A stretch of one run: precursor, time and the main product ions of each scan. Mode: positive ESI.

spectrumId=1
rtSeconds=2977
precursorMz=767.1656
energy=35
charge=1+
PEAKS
229.176;4% / 258.204;7% / 286.178;4% /
301.126;100% / 343.106;3% / 391.347;3% /
463.145;5% / 505.349;5% / 519.290;9% /
549.133;67% / 591.188;3% / 609.212;3% /
681.188;28% / 723.085;6% / 748.468;6% /
749.436;5%
END

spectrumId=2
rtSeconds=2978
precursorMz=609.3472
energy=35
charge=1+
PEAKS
270.316;9% / 273.865;16% / 282.198;7% /
300.223;10% / 304.974;9% / 307.302;13% /
315.251;67% / 316.235;59% / 327.148;6% /
389.333;6% / 412.381;6% / 414.437;6% /
430.240;12% / 434.462;14% / 447.018;15% /
456.300;14% / 462.830;15% / 463.478;6% /
474.472;8% / 478.337;13% / 486.258;10% /
524.092;15% / 535.422;11% / 538.283;7% /
546.303;11% / 550.403;5% / 552.467;11% /
564.315;10% / 565.466;12% / 566.515;15% /
578.230;6% / 582.149;27% / 591.368;53% /
592.348;100% / 593.857;21% / 598.857;13%
END

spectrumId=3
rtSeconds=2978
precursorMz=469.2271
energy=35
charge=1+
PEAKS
203.151;7% / 220.217;7% / 271.292;4% /
288.896;5% / 296.350;4% / 297.194;8% /
303.305;15% / 304.268;6% / 305.380;5% /
307.109;6% / 315.156;21% / 319.302;6% /
329.167;4% / 332.376;100% / 333.189;13% /
335.098;18% / 335.995;6% / 337.206;13% /
369.048;5% / 379.092;5% / 381.154;6% /
397.221;5% / 400.489;74% / 401.228;21% /
409.682;9% / 410.299;4% / 416.265;7% /
420.186;4% / 423.359;13% / 425.299;13% /
433.312;12% / 442.353;4% / 451.414;43% /
452.304;4% / 459.782;9% / 460.403;9%
END

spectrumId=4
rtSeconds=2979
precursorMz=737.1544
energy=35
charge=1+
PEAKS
271.087;100% / 272.170;14% / 433.146;3% /
489.129;2% / 519.124;31% / 520.269;7% /
605.146;51% / 606.174;13% / 651.154;7% /
652.156;2%
END

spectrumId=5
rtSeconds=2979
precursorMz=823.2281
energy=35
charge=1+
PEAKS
271.067;71% / 313.156;2% / 433.205;9% /
475.200;3% / 519.114;100% / 557.195;2% /
575.210;9% / 805.407;3%
END

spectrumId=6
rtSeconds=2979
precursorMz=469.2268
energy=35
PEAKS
175.137;15% / 220.097;10% / 221.176;20% /
239.250;16% / 243.145;9% / 275.232;20% /
291.234;11% / 297.102;11% / 303.283;19% /
304.224;14% / 307.257;9% / 315.042;22% /
319.211;10% / 331.221;19% / 333.358;58% /
335.238;46% / 336.319;20% / 337.334;13% /
367.191;8% / 379.470;11% / 382.964;7% /
399.986;43% / 400.823;100% / 407.274;14% /
409.342;8% / 419.743;9% / 423.389;8% /
424.406;9% / 425.179;15% / 427.399;8% /
433.303;35% / 436.255;11% / 441.520;13% /
442.354;26% / 450.306;32% / 451.359;83%
END

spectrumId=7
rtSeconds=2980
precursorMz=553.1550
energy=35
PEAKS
175.029;3% / 242.013;3% / 305.247;37% /
315.265;4% / 322.971;8% / 340.791;6% /
342.248;5% / 367.326;4% / 379.359;3% /
404.402;4% / 419.359;9% / 429.320;4% /
432.201;6% / 436.259;3% / 446.737;3% /
451.232;8% / 471.849;3% / 478.343;5% /
488.242;8% / 491.324;12% / 493.203;6% /
505.360;3% / 506.930;13% / 507.617;7% /
509.382;4% / 516.545;6% / 517.322;40% /
520.373;100% / 521.399;13% / 522.135;4% /
524.348;3% / 527.331;4% / 533.387;8% /
534.355;33% / 535.441;31% / 543.406;6%
END

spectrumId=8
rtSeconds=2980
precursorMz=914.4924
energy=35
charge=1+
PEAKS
317.186;19% / 326.218;10% / 442.088;11% /
451.278;9% / 578.759;23% / 583.280;13% /
590.188;17% / 607.359;18% / 626.518;9% /
647.334;8% / 656.464;23% / 673.201;12% /
686.393;17% / 694.422;13% / 707.629;26% /
708.356;36% / 734.350;13% / 746.510;50% /
760.650;10% / 761.548;14% / 762.673;17% /
777.581;15% / 784.100;17% / 789.631;13% /
810.408;13% / 821.332;8% / 837.700;38% /
843.179;12% / 859.014;21% / 870.442;18% /
877.700;27% / 878.480;17% / 882.638;14% /
885.743;94% / 896.330;100% / 897.836;8%
END

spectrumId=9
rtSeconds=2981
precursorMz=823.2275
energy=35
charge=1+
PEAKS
271.097;72% / 433.076;6% / 475.128;2% /
519.192;100% / 575.282;9% / 805.262;3%
END

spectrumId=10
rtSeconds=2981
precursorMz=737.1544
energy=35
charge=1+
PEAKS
271.068;100% / 272.072;77% / 273.180;11% /
404.276;3% / 434.211;2% / 490.302;2% /
519.126;14% / 520.184;37% / 521.265;7% /
562.223;3% / 605.353;27% / 606.210;89% /
607.196;19% / 652.099;9% / 653.238;3% /
694.203;2% / 720.225;3%
END

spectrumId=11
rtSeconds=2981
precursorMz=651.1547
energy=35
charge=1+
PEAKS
271.092;100% / 272.082;91% / 273.066;9% /
404.248;3% / 433.179;3% / 434.152;6% /
476.243;4% / 519.172;28% / 520.131;91% /
521.116;20% / 566.074;11% / 567.158;2% /
608.121;2% / 634.196;3%
END

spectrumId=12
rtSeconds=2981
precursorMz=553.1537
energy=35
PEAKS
256.936;3% / 274.049;4% / 304.150;6% /
305.248;75% / 317.364;3% / 321.055;3% /
323.189;9% / 355.153;4% / 358.336;4% /
364.140;3% / 367.236;5% / 372.149;8% /
374.219;9% / 409.871;5% / 433.301;6% /
452.378;4% / 465.230;3% / 473.305;6% /
479.654;3% / 484.287;4% / 491.103;9% /
493.489;4% / 495.444;9% / 499.227;7% /
507.297;14% / 508.582;6% / 509.501;7% /
516.340;13% / 517.102;46% / 520.251;100% /
521.271;25% / 525.351;5% / 530.806;6% /
533.857;13% / 534.665;27% / 535.352;48%
END

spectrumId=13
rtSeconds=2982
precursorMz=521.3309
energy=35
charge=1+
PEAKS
153.088;2% / 271.123;65% / 272.199;55% /
273.092;100% / 297.017;5% / 315.212;7% /
339.266;3% / 345.182;2% / 381.351;3% /
383.213;4% / 433.198;6% / 435.259;27% /
461.160;3% / 477.333;9% / 485.214;6% /
503.277;25%
END

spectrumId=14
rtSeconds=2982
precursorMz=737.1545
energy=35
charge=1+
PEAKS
271.083;100% / 272.071;73% / 273.142;21% /
404.300;2% / 490.197;3% / 519.169;13% /
520.175;29% / 521.175;12% / 562.177;3% /
605.166;18% / 606.158;81% / 607.161;49% /
652.162;9% / 653.205;4% / 720.224;3%
END

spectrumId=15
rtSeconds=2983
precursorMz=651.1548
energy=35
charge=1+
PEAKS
271.109;100% / 272.059;91% / 273.033;14% /
404.189;3% / 433.177;4% / 434.097;6% /
476.180;5% / 502.321;2% / 519.170;22% /
520.172;98% / 521.136;19% / 565.221;3% /
566.176;10% / 634.220;3%
END

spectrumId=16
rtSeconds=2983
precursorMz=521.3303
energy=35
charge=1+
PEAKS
153.051;3% / 271.084;76% / 272.089;44% /
273.085;100% / 315.220;5% / 339.136;2% /
381.122;3% / 433.124;5% / 434.117;5% /
435.155;30% / 477.168;9% / 485.094;3% /
503.200;16% / 511.789;2%
END

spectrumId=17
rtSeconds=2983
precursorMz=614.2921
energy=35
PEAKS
271.131;8% / 286.232;9% / 364.176;8% /
382.164;10% / 408.365;11% / 420.161;16% /
434.525;21% / 436.056;12% / 437.227;43% /
438.321;11% / 445.320;49% / 449.914;31% /
451.229;14% / 467.352;36% / 478.134;100% /
479.228;22% / 485.126;28% / 523.327;8% /
542.136;14% / 545.528;20% / 551.373;9% /
554.042;11% / 569.416;12% / 570.321;25% /
573.080;69% / 578.234;9% / 581.735;10% /
583.452;14% / 585.331;8% / 590.781;11% /
592.214;11% / 594.679;9% / 595.480;51% /
596.357;77% / 597.259;12% / 604.398;18%
END

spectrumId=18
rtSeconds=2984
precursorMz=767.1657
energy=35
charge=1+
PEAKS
229.018;6% / 257.182;5% / 258.201;16% /
286.108;8% / 301.137;100% / 302.202;54% /
343.251;2% / 463.201;4% / 464.112;3% /
505.267;7% / 506.207;3% / 519.215;7% /
520.202;4% / 549.171;60% / 550.168;47% /
591.324;4% / 681.159;20% / 682.262;17% /
723.396;5% / 724.305;3% / 735.553;3% /
749.356;14% / 750.274;4%
END

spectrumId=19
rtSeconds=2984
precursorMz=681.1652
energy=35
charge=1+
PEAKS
258.174;2% / 286.147;9% / 301.111;100% /
433.327;2% / 463.181;5% / 505.166;3% /
549.148;44% / 595.097;5% / 648.301;3%
END

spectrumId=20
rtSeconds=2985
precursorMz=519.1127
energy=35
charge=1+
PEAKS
271.092;100% / 272.042;47% / 433.090;21% /
434.191;16% / 475.226;4% / 476.164;3% /
501.096;3% / 502.219;3%
END

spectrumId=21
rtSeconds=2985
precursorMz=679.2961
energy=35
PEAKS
246.044;4% / 271.165;4% / 301.094;5% /
323.195;4% / 349.354;3% / 376.086;2% /
431.247;5% / 432.968;6% / 458.225;3% /
459.374;4% / 468.443;6% / 488.175;3% /
490.102;16% / 503.552;3% / 507.918;3% /
510.366;4% / 514.374;2% / 517.439;7% /
522.261;34% / 523.865;7% / 547.231;3% /
561.092;4% / 603.529;15% / 606.409;4% /
611.562;4% / 619.187;9% / 619.945;5% /
629.379;8% / 631.352;5% / 635.451;4% /
643.179;9% / 647.442;100% / 651.388;5% /
654.927;5% / 660.919;6% / 661.680;12%
END

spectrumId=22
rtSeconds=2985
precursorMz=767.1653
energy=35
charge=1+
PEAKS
229.095;5% / 257.098;3% / 258.126;13% /
286.133;7% / 287.085;2% / 301.087;100% /
302.205;26% / 463.201;6% / 464.153;3% /
505.179;8% / 506.428;2% / 519.188;7% /
520.326;2% / 549.159;59% / 550.218;26% /
681.129;23% / 682.201;10% / 723.231;5% /
724.243;2% / 749.143;7% / 750.221;4%
END

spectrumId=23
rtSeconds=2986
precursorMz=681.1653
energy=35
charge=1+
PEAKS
258.131;3% / 286.091;9% / 301.103;100% /
433.181;2% / 463.141;5% / 505.166;2% /
549.110;50% / 595.126;5% / 648.346;2%
END

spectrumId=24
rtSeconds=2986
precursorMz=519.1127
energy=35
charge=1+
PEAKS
271.069;100% / 272.073;46% / 433.089;21% /
434.179;16% / 475.203;4% / 476.223;3% /
502.185;2%
END

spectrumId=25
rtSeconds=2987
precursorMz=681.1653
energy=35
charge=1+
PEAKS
258.101;2% / 286.078;9% / 301.129;100% /
302.136;21% / 433.184;2% / 463.108;4% /
505.135;3% / 549.143;50% / 550.238;17% /
595.073;6% / 596.202;2%
END

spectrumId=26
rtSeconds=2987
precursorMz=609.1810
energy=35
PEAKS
271.066;2% / 272.108;2% / 315.153;100% /
447.321;2% / 477.079;31%
END

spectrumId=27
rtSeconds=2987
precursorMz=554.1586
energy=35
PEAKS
194.872;15% / 268.908;12% / 270.994;11% /
275.946;25% / 277.161;20% / 301.085;14% /
305.023;29% / 306.346;51% / 316.233;23% /
335.208;26% / 352.399;12% / 362.350;11% /
373.090;21% / 391.294;10% / 401.233;17% /
415.365;16% / 448.053;13% / 450.089;33% /
450.851;20% / 453.029;25% / 473.561;14% /
478.376;38% / 479.522;30% / 504.708;15% /
508.500;43% / 510.275;11% / 517.912;46% /
518.722;15% / 521.383;88% / 522.256;78% /
526.212;26% / 529.571;31% / 535.316;54% /
536.255;100% / 538.154;44% / 541.070;12%
END

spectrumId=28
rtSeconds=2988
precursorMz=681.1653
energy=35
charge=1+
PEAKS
258.061;3% / 286.097;10% / 301.091;100% /
302.097;19% / 463.114;5% / 505.131;3% /
549.123;49% / 550.215;16% / 595.092;7%
END

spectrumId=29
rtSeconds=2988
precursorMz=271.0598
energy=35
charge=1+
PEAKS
119.052;17% / 120.965;12% / 133.165;4% /
145.122;35% / 153.003;100% / 154.118;6% /
154.815;6% / 158.918;7% / 163.073;8% /
179.050;2% / 185.231;3% / 186.934;3% /
202.159;3% / 202.978;20% / 206.092;3% /
217.112;3% / 225.217;29% / 226.109;2% /
229.070;67% / 230.033;7% / 235.095;5% /
235.959;3% / 243.239;26% / 252.998;36%
END

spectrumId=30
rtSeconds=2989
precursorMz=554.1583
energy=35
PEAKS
251.269;22% / 283.861;9% / 287.155;17% /
289.044;14% / 305.353;26% / 331.330;10% /
357.236;14% / 396.369;9% / 418.267;12% /
419.287;19% / 422.442;10% / 424.382;10% /
453.360;9% / 463.552;26% / 468.315;9% /
469.137;9% / 481.412;8% / 494.428;9% /
499.661;10% / 504.225;18% / 511.323;13% /
516.118;9% / 516.989;58% / 518.703;21% /
519.550;15% / 520.639;24% / 521.369;36% /
522.315;30% / 524.600;25% / 525.489;15% /
527.287;9% / 535.365;100% / 536.163;51% /
538.429;9% / 542.085;24% / 546.101;10%
END

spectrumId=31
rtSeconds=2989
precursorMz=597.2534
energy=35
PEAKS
231.158;11% / 249.050;8% / 259.216;17% /
267.165;6% / 277.206;7% / 283.182;41% /
294.978;7% / 301.156;36% / 302.163;22% /
303.131;26% / 325.222;12% / 340.227;7% /
371.274;8% / 388.450;6% / 407.071;9% /
421.265;41% / 433.477;7% / 435.328;7% /
452.174;12% / 458.452;9% / 463.004;10% /
464.148;23% / 465.102;32% / 477.122;6% /
522.305;20% / 523.699;10% / 525.597;9% /
536.609;10% / 551.452;8% / 552.428;14% /
553.375;38% / 561.398;9% / 569.249;26% /
578.495;35% / 579.310;100% / 580.366;15%
END

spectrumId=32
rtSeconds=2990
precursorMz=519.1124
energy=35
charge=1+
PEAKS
271.088;78% / 272.059;100% / 273.073;33% /
433.249;8% / 434.166;29% / 435.109;16% /
476.168;5% / 477.175;2% / 502.151;4% /
503.162;2%
END

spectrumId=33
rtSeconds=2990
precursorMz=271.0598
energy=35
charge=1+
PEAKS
118.900;11% / 120.932;17% / 141.006;2% /
145.018;22% / 152.938;100% / 154.041;11% /
162.857;9% / 165.110;4% / 173.089;3% /
175.033;5% / 186.990;6% / 200.042;3% /
203.105;10% / 211.002;4% / 213.174;3% /
223.822;2% / 225.164;23% / 226.024;5% /
229.101;41% / 230.126;5% / 235.127;2% /
238.896;3% / 243.097;27% / 253.189;29% /
254.312;4%
END

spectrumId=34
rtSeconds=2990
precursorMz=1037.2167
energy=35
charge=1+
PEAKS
307.905;13% / 325.180;16% / 379.358;15% /
435.119;10% / 544.430;16% / 557.320;12% /
578.160;9% / 615.328;10% / 685.611;12% /
691.314;15% / 706.272;12% / 727.700;18% /
760.234;16% / 796.860;18% / 856.336;24% /
860.981;12% / 867.991;11% / 871.036;23% /
873.588;19% / 874.683;33% / 884.521;33% /
891.111;31% / 906.433;15% / 915.046;13% /
931.886;26% / 933.023;10% / 960.521;9% /
977.043;11% / 992.900;18% / 993.529;15% /
1003.663;37% / 1005.551;9% / 1018.274;100% /
1019.581;13% / 1020.456;56% / 1024.200;10%
END

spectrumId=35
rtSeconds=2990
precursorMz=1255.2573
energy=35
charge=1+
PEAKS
459.169;81% / 519.225;47% / 874.587;59% /
891.667;63% / 916.201;17% / 961.752;18% /
1003.518;100% / 1092.611;23% / 1122.313;47% /
1147.429;48% / 1193.599;66% / 1236.865;45%
END

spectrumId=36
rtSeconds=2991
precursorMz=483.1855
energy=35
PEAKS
144.922;16% / 163.069;8% / 190.964;7% /
197.188;10% / 215.165;8% / 235.173;14% /
236.130;7% / 283.040;14% / 303.307;16% /
307.136;7% / 313.059;6% / 317.234;27% /
320.355;20% / 321.294;13% / 332.982;9% /
351.358;7% / 366.434;8% / 383.112;12% /
397.234;12% / 397.982;13% / 400.650;22% /
418.988;11% / 423.273;12% / 424.384;15% /
437.163;14% / 439.376;12% / 446.980;29% /
449.060;7% / 451.875;10% / 455.288;10% /
463.215;9% / 464.447;75% / 465.291;100% /
466.351;7% / 468.320;29% / 473.933;17%
END

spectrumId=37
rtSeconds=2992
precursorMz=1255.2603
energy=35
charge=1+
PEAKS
423.383;30% / 518.363;11% / 603.474;13% /
625.429;14% / 827.589;31% / 856.222;18% /
872.650;18% / 875.212;53% / 989.594;76% /
1001.231;16% / 1036.448;33% / 1121.915;29% /
1122.907;56% / 1139.125;94% / 1160.316;15% /
1166.438;33% / 1169.236;100% / 1189.066;21%
END

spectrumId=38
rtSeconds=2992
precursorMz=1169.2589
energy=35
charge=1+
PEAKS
503.455;40% / 561.386;28% / 567.635;11% /
597.415;15% / 619.473;23% / 858.161;10% /
867.413;29% / 874.402;85% / 880.716;45% /
918.655;15% / 1002.781;7% / 1006.668;42% /
1019.100;8% / 1022.290;6% / 1036.609;15% /
1090.709;14% / 1107.563;14% / 1124.449;30% /
1136.270;100% / 1150.730;64% / 1151.825;17%
END

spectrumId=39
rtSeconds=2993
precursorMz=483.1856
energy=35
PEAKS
242.875;6% / 266.910;7% / 269.277;13% /
277.256;6% / 283.090;52% / 292.979;7% /
297.177;5% / 301.283;5% / 303.200;7% /
306.948;7% / 313.206;10% / 317.167;26% /
318.270;7% / 320.285;9% / 336.234;6% /
339.059;5% / 349.409;6% / 350.992;8% /
358.057;5% / 367.071;7% / 392.835;6% /
397.330;12% / 404.465;6% / 408.388;6% /
411.383;6% / 423.408;16% / 427.129;7% /
429.075;8% / 436.705;15% / 438.366;10% /
439.321;18% / 446.676;15% / 455.292;18% /
464.855;100% / 465.554;34% / 474.114;18%
END

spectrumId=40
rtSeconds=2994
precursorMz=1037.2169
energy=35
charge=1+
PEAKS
361.418;15% / 475.291;18% / 513.028;36% /
574.067;18% / 612.411;17% / 635.859;17% /
661.292;16% / 670.096;24% / 681.953;26% /
713.388;22% / 736.680;17% / 768.618;15% /
791.928;16% / 807.793;15% / 822.031;38% /
830.442;20% / 838.011;21% / 839.464;29% /
843.671;18% / 873.518;27% / 880.754;22% /
882.590;21% / 890.795;27% / 891.564;15% /
904.830;32% / 905.506;17% / 957.318;23% /
961.573;100% / 965.630;20% / 973.214;15% /
980.452;15% / 993.411;20% / 994.245;52% /
1005.680;17% / 1010.156;28% / 1019.357;84%
END

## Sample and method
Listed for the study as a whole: Petroselinum crispum, blank sample
Mass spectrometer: LTQ-FT (Thermo Fisher Scientific)
Sample: treatment: cultivation shelf grown; tissue: shoot; cultivar: Paramount
Data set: LC-MS analysis of parsley
